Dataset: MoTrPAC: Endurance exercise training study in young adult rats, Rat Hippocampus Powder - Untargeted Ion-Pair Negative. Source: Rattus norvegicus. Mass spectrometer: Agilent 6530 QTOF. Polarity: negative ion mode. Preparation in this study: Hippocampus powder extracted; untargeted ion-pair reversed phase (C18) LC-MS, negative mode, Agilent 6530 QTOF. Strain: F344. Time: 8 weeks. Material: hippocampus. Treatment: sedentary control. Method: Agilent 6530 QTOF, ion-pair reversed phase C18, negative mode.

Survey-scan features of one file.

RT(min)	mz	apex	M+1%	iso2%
0.14	716.933	9.4e2	-	-
0.18	616.945	1.1e3	-	-
0.24	610.903	1.3e3	-	-
0.26	720.951	9.2e2	-	-
0.29	576.928	8.9e2	-	-
0.33	310.203	1.9e3	-	-
0.34	59.015	2.7e3	-	-
0.34	690.909	9.4e2	-	-
0.36	456.996	1.0e3	-	-
0.41	656.950	9.0e2	-	-
0.43	545.013	1.0e3	-	-
0.44	650.928	1.1e3	-	-
0.46	536.914	9.1e2	-	-
0.49	594.938	1.1e3	-	-
0.49	734.902	1.0e3	-	-
0.49	632.884	9.0e2	-	-
0.51	616.930	1.7e3	-	-
0.53	694.912	1.0e3	-	-
0.57	534.917	1.4e3	-	-
0.57	680.952	1.0e3	-	-
0.57	592.943	9.7e2	-	-
0.61	634.912	9.8e2	-	-
0.61	550.889	9.7e2	-	-
0.62	780.953	9.3e2	-	-
0.67	600.955	9.1e2	-	-
0.67	492.938	8.9e2	-	-
0.69	618.917	9.3e2	-	-
0.69	392.964	9.1e2	-	-
0.74	576.937	1.1e3	-	-
0.76	612.904	1.0e3	-	-
0.76	676.930	9.1e2	-	-
0.76	660.926	8.8e2	-	-
0.76	692.911	8.8e2	-	-
0.77	552.884	9.3e2	-	-
0.79	614.917	1.2e3	-	-
0.79	468.886	8.8e2	-	-
0.81	574.960	1.4e3	-	-
0.81	538.998	1.1e3	-	-
0.82	616.927	1.3e3	-	-
0.82	158.939	1.2e3	-	-
